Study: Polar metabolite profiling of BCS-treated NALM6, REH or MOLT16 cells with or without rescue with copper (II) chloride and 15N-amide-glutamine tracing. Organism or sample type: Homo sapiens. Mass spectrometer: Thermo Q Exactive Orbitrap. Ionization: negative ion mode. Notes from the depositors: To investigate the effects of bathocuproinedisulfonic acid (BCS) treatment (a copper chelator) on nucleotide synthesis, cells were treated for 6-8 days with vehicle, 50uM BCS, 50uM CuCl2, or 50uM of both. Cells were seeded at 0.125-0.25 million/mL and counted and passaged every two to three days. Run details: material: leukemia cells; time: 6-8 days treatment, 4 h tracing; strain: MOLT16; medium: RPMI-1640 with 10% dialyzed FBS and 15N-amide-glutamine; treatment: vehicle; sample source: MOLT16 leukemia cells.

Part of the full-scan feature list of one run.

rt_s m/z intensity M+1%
591 261.063 4.7e5 -
591 175.036 4.6e5 -
591 200.999 4.3e5 -
591 189.053 4.3e5 -
591 361.023 4.2e5 -
591 461.075 4.0e5 -
591 146.019 3.9e5 -
591 337.042 3.9e5 -
591 206.031 3.7e5 -
591 525.038 3.6e5 31
591 390.049 3.5e5 -
591 272.089 3.4e5 -
591 178.993 3.3e5 -
591 426.955 3.1e5 -
591 381.982 3.1e5 -
591 302.052 3.1e5 -
591 319.079 3.0e5 26
591 130.053 3.0e5 -
591 166.016 2.9e5 -
591 283.265 2.9e5 -
591 136.042 2.9e5 -
591 332.076 2.9e5 -
591 110.993 2.9e5 -
591 157.125 2.9e5 -
591 152.037 2.8e5 -
591 265.057 2.7e5 -
591 405.068 2.7e5 -
591 129.040 2.7e5 -
591 330.045 2.6e5 -
591 185.988 2.6e5 -
591 162.042 2.5e5 -
591 169.016 2.5e5 -
591 183.014 2.5e5 -
591 189.005 2.4e5 -
591 178.033 2.4e5 -
591 319.048 2.4e5 -
591 168.014 2.4e5 -
591 413.067 2.4e5 -
591 365.054 2.4e5 -
591 338.074 2.3e5 -
591 148.995 2.3e5 -
591 197.008 2.3e5 -
591 426.938 2.3e5 -
591 558.065 2.3e5 -
591 293.176 2.2e5 -
591 686.122 2.2e5 -
591 108.005 2.1e5 -
591 219.176 2.1e5 -
591 507.081 2.1e5 -
591 153.021 2.1e5 -
591 300.050 2.0e5 -
591 275.014 2.0e5 -
591 365.084 2.0e5 -
591 150.045 2.0e5 -
591 410.047 2.0e5 -
591 495.081 2.0e5 -
591 86.001 2.0e5 -
591 157.016 1.9e5 -
591 318.047 1.9e5 -
591 245.031 1.9e5 -
591 139.005 1.8e5 -
591 233.155 1.8e5 -
591 242.177 1.8e5 -
591 453.089 1.8e5 -
591 216.052 1.8e5 -
591 123.010 1.7e5 -
591 217.036 1.7e5 -
591 352.089 1.7e5 -
591 409.008 1.6e5 -
591 248.042 1.6e5 -
591 471.026 1.6e5 -
591 273.026 1.6e5 -
591 142.016 1.5e5 -
591 183.031 1.5e5 -
591 124.042 1.5e5 -
591 362.993 1.5e5 -
591 151.995 1.4e5 -
591 256.237 1.4e5 -
591 273.073 1.4e5 -
591 255.063 1.4e5 -
591 171.141 1.4e5 -
592 105.020 1.4e6 -
592 212.076 1.0e6 14
592 109.042 9.3e5 -
592 175.032 8.8e5 -
592 128.001 5.4e5 -
592 110.026 4.9e5 -
592 126.021 4.7e5 -
592 135.058 4.5e5 -
592 114.021 4.0e5 -
592 113.026 3.9e5 -
592 137.037 3.7e5 -
592 123.058 3.5e5 -
592 121.031 3.4e5 -
592 131.000 2.8e5 -
592 263.041 2.8e5 -
592 172.027 2.4e5 -
592 175.041 2.2e5 -
592 121.043 2.2e5 -
592 153.032 2.2e5 -
592 143.109 2.2e5 -
592 160.027 2.1e5 -
592 394.992 2.0e5 -
592 156.014 2.0e5 -
592 122.993 2.0e5 -
592 675.070 2.0e5 -
592 73.030 1.9e5 -
592 151.053 1.8e5 -
592 201.041 1.8e5 -
592 116.009 1.7e5 -
592 134.049 1.6e5 -
592 185.113 1.5e5 -
592 181.063 1.5e5 -
592 171.031 1.4e5 -
592 140.037 1.4e5 -
595 124.000 2.0e6 -
595 368.056 1.7e6 -
595 393.049 1.7e6 17
595 155.994 1.1e6 -
595 339.959 1.1e6 -
595 275.041 8.7e5 17
595 363.038 8.3e5 -
595 274.057 8.0e5 -
595 335.043 8.0e5 10
595 349.042 6.0e5 -
595 174.963 5.7e5 -
595 381.048 5.7e5 13
595 259.057 5.2e5 -
595 278.999 5.1e5 -
595 347.039 5.1e5 11
595 170.011 4.6e5 -
595 432.081 4.4e5 -
595 477.070 4.3e5 13
595 392.052 4.1e5 -
595 259.985 3.6e5 -
595 381.981 3.5e5 -
595 365.053 3.4e5 -
595 294.994 3.4e5 -
595 172.959 2.7e5 -
595 338.073 2.6e5 -
595 199.026 2.5e5 -
595 409.008 2.5e5 -
595 333.028 2.3e5 -
595 379.033 2.3e5 -
595 362.054 2.3e5 -
595 362.042 2.3e5 -
595 377.018 2.3e5 -
595 247.094 2.2e5 -
595 125.026 2.0e5 -
595 245.972 1.9e5 -
595 217.017 1.9e5 -
595 317.032 1.9e5 -
595 563.950 1.9e5 -
595 503.017 1.9e5 -
595 453.089 1.9e5 -
595 238.979 1.9e5 -
595 360.027 1.9e5 -
595 453.015 1.8e5 -
595 382.966 1.8e5 -
595 573.031 1.8e5 -
595 199.992 1.8e5 -
595 351.039 1.7e5 -
595 563.985 1.7e5 -
595 607.939 1.6e5 -
595 278.003 1.6e5 -
595 406.032 1.6e5 -
595 229.036 1.6e5 -
595 388.034 1.5e5 -
595 406.044 1.5e5 -
595 331.049 1.5e5 -
595 589.026 1.5e5 -
595 137.026 1.5e5 -
595 141.021 1.4e5 -
597 213.003 2.5e5 -
598 291.084 7.2e5 7
598 336.106 1.4e5 -
599 218.031 1.0e6 -
599 88.988 9.9e5 -
599 144.032 4.6e5 -
599 251.025 4.2e5 -
599 175.088 2.4e5 -
599 337.042 1.8e5 -
601 85.030 1.3e6 -
601 117.021 9.2e5 -
601 130.024 8.9e5 -
601 83.014 8.1e5 -
601 319.031 3.9e5 13
601 244.060 2.6e5 -
601 232.047 1.4e5 -
602 475.067 1.3e6 22
602 431.077 1.2e6 -
602 364.070 2.7e5 17
602 382.081 2.4e5 22
602 289.021 1.7e5 17
602 413.067 1.7e5 -
602 407.028 4.0e5 -
602 377.017 2.6e5 -
608 337.042 2.4e5 -
610 426.023 9.5e5 -
610 302.534 6.7e5 35
614 281.028 6.2e5 13
614 260.992 3.3e5 -
614 263.017 1.7e5 -
616 320.063 1.9e6 -
616 423.040 1.7e6 20
616 441.051 1.3e6 15
616 443.014 1.2e6 16
616 425.004 1.2e6 -
616 341.073 8.9e5 19
616 291.084 6.7e5 -
616 407.027 6.5e5 -
616 302.052 5.3e5 24
616 343.029 5.1e5 -
616 520.992 5.0e5 -
616 512.090 4.9e5 27
616 599.020 4.7e5 -
616 321.046 4.6e5 -
616 502.981 4.5e5 -
616 345.058 4.2e5 27
616 339.057 3.7e5 -
616 635.041 3.6e5 -
616 361.018 3.5e5 -
616 347.043 3.4e5 -
616 229.977 3.1e5 -
616 299.038 3.0e5 -
616 308.982 3.0e5 -
616 379.030 2.9e5 -
616 406.032 2.8e5 -
616 293.176 2.7e5 -
616 242.177 2.6e5 -
616 251.018 2.6e5 -
616 505.033 2.6e5 -
616 453.089 2.5e5 -
616 276.988 2.4e5 -
616 439.014 2.2e5 -
616 504.058 2.1e5 -
616 380.052 2.0e5 -
616 394.052 1.8e5 -
616 294.994 1.8e5 -
616 227.962 1.8e5 -
616 362.994 1.7e5 -
616 377.017 1.7e5 -
616 653.052 1.7e5 -
616 583.061 1.6e5 -
616 449.105 1.6e5 -
616 397.043 1.5e5 -
616 351.094 1.5e5 -
616 531.103 1.5e5 -
616 259.046 1.5e5 -
616 292.068 1.4e5 -
619 381.049 6.5e5 -
619 257.982 6.0e5 10
619 405.029 5.6e5 -
619 601.071 5.2e5 27
619 366.068 4.9e5 -
619 294.083 4.5e5 -
619 361.040 4.3e5 26
619 382.064 4.0e5 -
619 365.053 3.9e5 -
619 530.101 3.7e5 -
619 461.025 3.6e5 -
619 586.993 2.4e5 -
619 259.985 2.4e5 -
619 338.073 2.4e5 -
619 363.069 1.9e5 -
619 366.971 1.8e5 -
619 383.065 1.8e5 -
619 391.969 1.7e5 -
619 364.054 1.5e5 -
624 127.005 2.2e6 -
624 164.058 1.3e6 -
624 115.005 1.2e6 -
624 423.040 1.2e6 -
624 425.005 1.1e6 16
624 441.051 1.0e6 -
624 112.990 9.3e5 -
624 341.073 9.1e5 -
624 129.026 8.9e5 -
624 161.011 8.6e5 -
624 218.031 8.0e5 -
624 190.037 7.7e5 -
624 606.075 5.8e5 -
624 146.047 5.4e5 -
624 146.985 5.2e5 -
624 128.001 5.2e5 -
624 520.992 4.5e5 -
624 128.983 4.5e5 -
624 168.985 3.9e5 -
624 385.052 3.8e5 -
624 530.101 3.8e5 -
624 361.040 3.8e5 -
624 617.032 3.5e5 -
624 502.982 3.5e5 -
624 132.032 2.8e5 -
624 116.985 2.5e5 -
624 86.001 2.2e5 -
624 86.988 2.1e5 -
624 193.036 1.9e5 -
624 177.005 1.6e5 -
626 320.063 1.4e6 20
626 443.015 8.8e5 -
626 405.029 5.1e5 -
626 343.029 4.5e5 -
626 393.050 4.2e5 -
626 586.993 1.4e5 -
626 128.037 2.3e6 -
626 182.011 2.2e6 -
626 213.983 1.3e6 -
626 212.076 1.1e6 -
626 152.982 1.0e6 -
626 191.030 9.6e5 -
626 169.993 8.3e5 -
626 88.988 7.8e5 -
626 217.017 7.1e5 -
626 140.013 6.9e5 -
626 74.025 5.7e5 -
626 166.016 5.3e5 -
626 200.999 5.2e5 -
626 190.952 4.7e5 -
626 382.063 4.5e5 39
626 281.028 3.6e5 -
626 178.993 3.6e5 -
626 147.040 3.2e5 -
626 109.042 2.9e5 -
626 213.003 2.8e5 -
626 461.026 2.7e5 -
626 137.037 2.5e5 -
626 275.014 2.5e5 -
626 113.026 2.4e5 -
626 558.096 2.4e5 -
626 140.985 2.3e5 -
626 202.037 1.9e5 -
626 216.052 1.9e5 -
626 206.032 1.8e5 -
626 111.022 1.7e5 -
626 539.003 1.7e5 -
626 189.053 1.7e5 -
626 431.077 1.7e5 -
626 201.983 1.7e5 -
626 633.026 1.6e5 -
626 139.025 1.6e5 -
626 374.042 1.6e5 -
626 355.053 1.6e5 -
626 353.054 1.5e5 -
627 615.016 2.6e5 -
627 184.026 1.2e6 -
627 209.021 9.8e5 -
627 154.016 6.9e5 -
627 96.970 4.9e5 -
627 121.031 4.3e5 -
627 339.057 4.0e5 -
627 157.125 4.0e5 -
627 142.016 2.8e5 -
627 504.010 2.7e5 -
627 122.026 2.6e5 -
627 366.971 2.5e5 -
627 325.078 2.3e5 -
627 121.042 2.1e5 -
627 91.022 2.1e5 -
627 536.987 2.0e5 -
627 143.109 2.0e5 -
627 99.020 1.9e5 -
627 118.053 1.8e5 -
627 115.078 1.8e5 -
627 169.016 1.6e5 -
627 93.035 1.6e5 -
627 199.171 1.5e5 -
627 262.057 1.4e5 -
629 199.984 9.5e5 -
629 152.990 8.2e5 -
629 189.022 6.0e5 -
629 119.000 5.5e5 -
629 72.993 5.3e5 -
629 126.021 3.6e5 -
629 146.019 3.4e5 -
629 172.027 3.2e5 -
629 141.021 3.1e5 -
629 170.047 3.1e5 -
629 185.113 2.1e5 -
629 503.017 1.9e5 -
629 157.016 1.7e5 -
629 148.995 1.7e5 -
629 474.976 1.5e5 -
630 228.997 1.3e6 -
630 440.999 1.3e6 15
630 321.047 7.4e5 8
630 421.025 7.0e5 -
630 277.057 6.5e5 -
630 233.012 5.6e5 -
630 363.038 4.1e5 7
630 455.086 2.8e5 9
630 456.994 2.5e5 18
630 382.966 2.2e5 -
630 520.005 2.2e5 35
630 528.085 2.0e5 -
630 294.994 1.8e5 -
630 232.015 1.4e5 -
630 475.068 1.4e5 -
630 438.983 3.6e5 23
630 276.988 2.5e5 -
